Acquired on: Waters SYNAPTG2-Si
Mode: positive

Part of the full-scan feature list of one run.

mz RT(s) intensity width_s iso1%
139.086 271 1.5e3 5 -
267.454 271 1.4e3 5 -
109.076 271 1.2e3 5 -
156.113 273 2.0e3 6 -
445.177 273 1.3e3 14 33
400.919 275 3.4e3 7 -
154.087 275 1.2e3 4 -
284.114 275 1.2e3 5 -
474.861 276 2.8e3 6 67
533.223 276 2.3e3 5 79
148.055 276 1.8e3 4 -
375.105 276 1.6e3 4 -
465.709 277 5.3e3 4 35
291.128 277 3.0e3 8 -
390.160 277 2.7e3 5 25
350.090 277 1.6e3 4 -
228.106 277 1.3e3 5 -
116.015 277 1.2e3 3 -
237.087 277 1.2e3 4 -
262.121 278 2.4e3 6 37
392.678 278 2.2e3 4 45
110.059 279 4.6e3 5 -
310.070 279 4.4e3 5 -
286.129 279 2.4e3 5 -
134.059 279 1.3e3 7 -
493.556 280 9.8e3 4 84
291.132 280 5.0e3 6 21
440.542 280 3.4e3 5 60
485.235 280 2.8e3 5 40
244.605 280 2.6e3 5 -
203.107 280 2.4e3 4 -
146.061 280 1.8e3 10 -
445.632 280 1.2e3 5 -
288.133 280 1.2e3 4 -
184.759 281 1.1e4 6 35
321.154 281 1.1e4 4 -
275.143 281 1.0e4 4 27
245.099 281 9.4e3 5 21
240.103 281 9.4e3 4 -
145.081 281 8.4e3 4 -
386.184 281 8.4e3 5 -
464.212 281 7.5e3 7 27
403.654 281 7.4e3 5 33
411.641 281 7.1e3 6 36
221.124 281 7.0e3 5 -
506.216 281 6.6e3 4 20
260.630 281 6.3e3 6 28
411.138 281 5.1e3 4 -
319.151 281 5.0e3 4 -
204.098 281 4.5e3 4 -
256.878 281 4.2e3 4 -
287.105 281 4.1e3 4 -
146.073 281 4.0e3 4 -
520.254 281 3.8e3 5 -
189.091 281 3.7e3 4 12
132.577 281 3.6e3 5 -
359.152 281 3.4e3 6 -
158.081 281 3.4e3 6 -
382.186 281 3.2e3 6 42
217.100 281 3.1e3 5 -
118.065 281 2.8e3 4 -
143.073 281 2.7e3 4 -
257.792 281 2.5e3 5 -
525.223 281 2.3e3 4 -
282.635 281 2.3e3 5 -
376.170 281 2.0e3 4 -
419.663 281 2.0e3 4 -
261.637 281 1.8e3 4 -
360.153 281 1.7e3 4 -
269.130 281 1.4e3 4 -
226.447 281 1.4e3 4 -
434.142 281 1.3e3 4 -
433.199 281 1.3e3 4 -
572.778 281 1.2e3 4 -
435.153 281 1.2e3 7 -
278.126 282 1.1e4 4 -
152.057 282 8.6e3 3 -
163.061 282 3.6e3 5 -
322.056 282 3.1e3 4 -
293.103 282 2.5e3 6 -
282.116 282 2.5e3 6 -
306.081 282 1.9e3 7 -
135.029 282 1.6e3 4 -
381.170 283 2.6e3 5 31
380.763 283 2.0e3 4 -
377.142 283 1.8e3 4 -
368.937 284 6.3e3 4 -
391.954 284 4.2e3 5 29
268.105 284 3.4e3 3 -
326.889 284 3.2e3 5 -
244.100 284 2.6e3 3 -
390.957 284 2.0e3 5 -
382.951 284 1.7e3 4 -
175.935 284 1.4e3 4 -
394.913 284 1.4e3 5 -
166.929 284 1.3e3 4 -
370.171 284 1.3e3 6 -
369.936 284 1.3e3 4 -
160.076 285 3.7e3 4 -
502.207 286 8.8e3 4 24
254.906 286 6.6e3 6 -
258.134 286 3.7e3 11 -
230.139 286 3.5e3 11 12
134.941 286 3.4e3 5 -
256.903 286 2.6e3 8 -
231.889 286 2.4e3 6 -
240.927 286 1.8e3 6 -
240.962 286 1.5e3 6 -
281.871 286 1.4e3 5 -
220.972 286 1.3e3 4 -
78.985 286 1.2e3 5 -
334.065 286 1.2e3 4 -
206.955 286 1.2e3 5 -
366.914 287 4.5e3 7 34
304.889 287 3.0e3 6 -
125.107 287 2.7e3 5 -
293.132 287 2.5e3 4 -
322.855 287 1.3e3 4 -
367.164 288 3.4e3 6 -
488.882 288 1.7e3 5 -
360.158 289 5.7e3 5 37
391.687 289 4.0e3 4 42
283.642 289 2.7e3 4 -
261.461 289 2.5e3 5 -
367.162 289 2.2e3 8 24
337.171 290 7.5e3 5 -
216.106 290 6.7e3 4 -
169.089 290 4.4e3 3 -
286.507 290 4.1e3 5 55
445.182 290 3.8e3 5 17
296.138 290 2.5e3 4 -
198.095 291 3.6e3 4 -
366.188 291 2.3e3 4 -
174.080 291 1.3e3 24 -
502.206 292 1.0e4 4 20
315.119 293 2.7e3 4 -
194.117 294 1.0e4 22 10
283.454 294 5.0e3 4 -
421.163 294 3.6e3 4 40
370.047 294 3.1e3 4 -
424.676 294 2.7e3 3 -
309.127 294 1.2e3 4 -
338.081 295 7.5e3 4 -
322.109 295 6.0e3 4 -
299.129 295 6.0e3 4 -
463.194 295 1.9e3 4 -
166.103 296 1.6e3 5 -
342.854 296 1.6e3 4 -
370.417 297 1.1e4 5 31
370.668 297 8.5e3 5 -
388.286 297 6.9e3 5 -
388.346 297 6.7e3 5 -
226.154 297 6.3e3 4 -
395.167 297 5.2e3 4 18
239.098 297 4.4e3 5 23
91.053 297 4.3e3 5 -
253.117 297 4.3e3 5 -
415.139 297 2.7e3 5 -
493.553 297 2.6e3 7 -
284.093 297 2.4e3 4 -
435.191 297 2.4e3 6 51
132.078 297 2.3e3 5 -
377.160 297 2.2e3 8 -
246.122 297 1.8e3 7 -
291.636 297 1.7e3 9 -
414.635 297 1.5e3 7 -
221.123 297 1.4e3 5 -
209.128 297 1.3e3 4 -
388.791 297 1.2e3 4 -
407.150 298 5.5e3 5 44
198.076 298 4.8e3 4 -
389.678 298 4.1e3 5 -
357.159 298 2.7e3 4 -
290.172 298 2.4e3 7 -
180.066 298 2.3e3 4 -
115.054 298 2.2e3 4 -
159.068 298 1.9e3 4 -
397.139 298 1.8e3 4 47
388.583 298 1.8e3 4 -
266.119 298 1.4e3 4 -
361.859 298 1.3e3 7 -
379.667 298 1.2e3 6 -
156.061 300 4.2e3 5 -
165.030 301 5.9e3 4 -
144.080 301 3.4e3 5 -
396.213 301 1.3e3 4 -
290.124 302 6.7e3 7 12
280.097 302 3.1e3 39 -
360.159 302 1.8e3 6 -
301.469 302 1.3e3 5 -
172.169 302 1.3e3 26 -
328.080 303 2.2e3 6 -
312.133 303 1.6e3 7 66
172.075 304 2.7e3 4 -
238.143 304 2.3e3 4 28
283.123 304 2.2e3 6 -
570.231 305 4.3e3 5 29
352.139 305 2.5e3 5 28
432.193 305 1.4e3 5 64
288.466 305 1.3e3 5 -
322.128 306 1.4e3 5 -
186.185 307 9.2e3 5 -
456.099 307 5.8e3 5 22
274.057 307 1.7e3 4 -
438.088 307 1.6e3 5 -
182.078 307 1.5e3 4 -
373.921 307 1.4e3 13 -
440.545 308 9.8e3 6 50
572.769 308 5.2e3 5 56
271.094 308 3.5e3 4 -
199.091 308 3.1e3 4 -
485.233 308 2.8e3 6 34
382.186 308 2.3e3 6 46
406.174 308 1.9e3 5 55
150.077 308 1.2e3 3 -
288.109 309 9.3e3 5 -
323.155 309 5.7e3 4 58
326.064 309 3.4e3 5 -
311.117 309 2.0e3 7 -
356.405 309 1.5e3 4 -
366.913 310 9.6e3 5 32
329.136 310 8.3e3 4 11
367.164 310 5.6e3 6 -
488.881 310 2.0e3 6 68
488.885 312 1.6e3 12 89
400.676 313 4.8e3 6 39
353.103 313 3.6e3 4 -
267.452 313 2.4e3 6 32
156.079 313 2.0e3 5 -
572.222 313 1.7e3 4 -
274.134 313 1.2e3 5 -
304.139 314 7.8e3 4 7
111.091 314 6.0e3 4 -
283.123 314 1.7e3 5 -
127.049 314 1.5e3 4 -
247.113 314 1.5e3 6 -
189.043 315 1.0e4 4 6
253.118 315 3.0e3 4 -
125.108 315 2.1e3 4 -
128.106 315 1.9e3 5 -
392.679 315 1.7e3 5 47
498.148 315 1.6e3 6 -
321.146 315 1.5e3 7 -
334.115 316 4.4e3 4 -
301.136 316 2.3e3 5 42
239.591 317 1.3e3 6 21
499.142 317 1.2e3 7 -
430.012 318 3.2e3 4 -
172.977 318 2.0e3 140 -
328.707 318 1.2e3 6 31
122.058 319 2.6e3 4 -
236.093 319 2.2e3 4 -
83.940 319 1.4e3 350 -
366.913 320 4.1e3 5 27
367.163 320 2.9e3 6 -
493.556 322 1.1e4 7 65
485.234 322 1.3e3 7 49
456.098 324 1.1e4 5 27
202.102 324 8.5e3 4 13
438.089 324 2.1e3 7 28
455.103 324 1.7e3 6 -
304.139 325 1.1e4 4 10
263.102 325 4.6e3 4 -
181.097 325 3.2e3 4 -
201.106 325 1.8e3 5 -
263.147 326 6.1e3 5 -
170.129 326 4.1e3 5 -
281.113 326 3.6e3 7 -
247.113 326 2.4e3 4 -
176.091 326 2.3e3 7 -
352.153 326 2.3e3 3 -
277.138 327 4.7e3 4 -
315.120 327 1.6e3 4 -
111.946 328 2.3e3 332 -
393.169 329 1.7e3 8 -
154.049 329 1.3e3 4 -
228.106 330 1.0e4 6 12
241.094 330 1.7e3 5 -
536.254 330 1.4e3 5 -
216.089 331 5.4e3 5 -
172.042 331 3.2e3 5 -
178.068 331 2.4e3 5 -
256.114 331 1.6e3 9 -
213.081 331 1.4e3 4 -
411.182 333 3.8e3 5 30
128.118 334 1.2e3 5 -
153.040 335 1.7e3 4 -
356.407 335 1.5e3 4 34
474.875 335 1.3e3 9 78
195.114 336 4.7e3 4 -
184.143 337 8.4e3 4 -
323.155 338 1.1e4 5 41
189.048 338 2.2e3 37 -
313.140 338 1.2e3 6 -
342.101 339 5.9e3 6 18
469.204 339 5.6e3 4 30
470.189 339 3.0e3 3 -
392.139 339 2.5e3 5 -
150.054 339 1.6e3 4 -
308.167 339 1.5e3 10 55
403.674 339 1.5e3 6 28
359.115 340 3.4e3 5 -
199.128 340 2.7e3 9 31
414.633 341 7.1e3 5 85
482.222 341 6.7e3 5 21
246.120 341 3.8e3 5 -
377.155 341 3.8e3 4 -
258.111 341 2.9e3 4 -
513.211 341 2.5e3 5 -
284.093 341 2.4e3 4 -
291.639 341 2.0e3 6 -
221.124 341 1.9e3 6 -
367.152 341 1.6e3 5 -
158.080 341 1.3e3 5 -
385.157 341 1.3e3 5 -
461.745 341 1.2e3 8 -
379.171 342 1.1e4 5 31
407.151 342 7.6e3 5 31
388.583 342 6.6e3 5 -
91.053 342 5.4e3 5 -
253.118 342 4.8e3 5 30
388.790 342 3.1e3 5 59
529.886 342 2.9e3 4 -
239.098 342 2.9e3 4 -
438.648 342 2.4e3 5 43
400.158 342 2.4e3 5 34
132.076 342 2.3e3 6 -
266.793 342 2.0e3 8 40
260.123 342 1.7e3 4 -
247.576 342 1.4e3 4 28
566.169 342 1.3e3 4 -
338.124 342 1.3e3 5 -
388.849 342 1.2e3 4 -
389.952 342 1.2e3 4 -
388.738 342 1.2e3 6 -
535.208 342 1.2e3 4 -
249.135 344 3.7e3 4 -
476.189 344 2.0e3 4 -
356.407 344 1.8e3 5 -
421.184 344 1.2e3 6 55
350.119 345 2.5e3 6 53
357.052 345 1.9e3 5 41
524.183 345 1.8e3 10 32
455.176 346 5.6e3 4 -
292.082 346 3.9e3 5 -
291.084 346 1.4e3 4 -
349.790 347 4.7e3 9 42
282.115 347 4.3e3 6 27
563.225 347 3.2e3 6 31
398.678 347 3.1e3 5 47
370.171 347 2.0e3 6 -
266.120 347 1.4e3 5 -
237.124 348 1.6e3 5 -
150.127 349 7.1e3 5 -
287.126 349 3.0e3 5 -
208.133 349 2.3e3 15 -
370.668 350 3.8e3 6 -
166.086 351 6.4e3 5 -
370.416 351 4.2e3 10 31
103.054 351 3.3e3 5 -
278.120 351 2.5e3 5 52
416.678 351 1.9e3 4 30
220.146 351 1.8e3 4 -
100.075 352 5.3e3 5 -
546.585 352 2.8e3 5 79
318.065 353 8.1e3 5 42
283.123 353 4.0e3 4 -
317.567 353 3.8e3 5 -
442.176 353 3.5e3 4 18
280.096 353 3.0e3 41 -
393.167 353 3.0e3 5 -
349.168 353 1.5e3 7 -
265.116 353 1.4e3 7 -
421.180 354 2.6e3 6 -
113.962 355 4.6e3 176 -
402.175 355 3.3e3 4 38
405.175 355 1.7e3 4 30
268.453 355 1.4e3 4 -
329.206 355 1.3e3 3 -
272.113 356 3.9e3 32 16
147.091 356 2.7e3 4 -
348.494 356 2.1e3 5 57
333.819 356 1.7e3 5 -
440.760 357 2.5e3 7 43
136.061 357 2.4e3 4 -
294.175 357 1.3e3 7 78
320.098 357 1.2e3 4 -
166.073 358 9.3e3 5 -
298.116 358 5.0e3 4 19
266.794 358 4.4e3 6 -
399.689 358 3.9e3 6 32
336.071 358 3.8e3 5 -
314.111 358 2.4e3 5 -
97.967 358 1.7e3 154 -
426.185 360 4.3e3 5 -
370.809 361 3.4e3 6 -
489.176 361 2.4e3 5 -
371.166 361 1.2e3 16 -
263.096 362 8.1e3 4 11
370.417 362 5.0e3 15 -
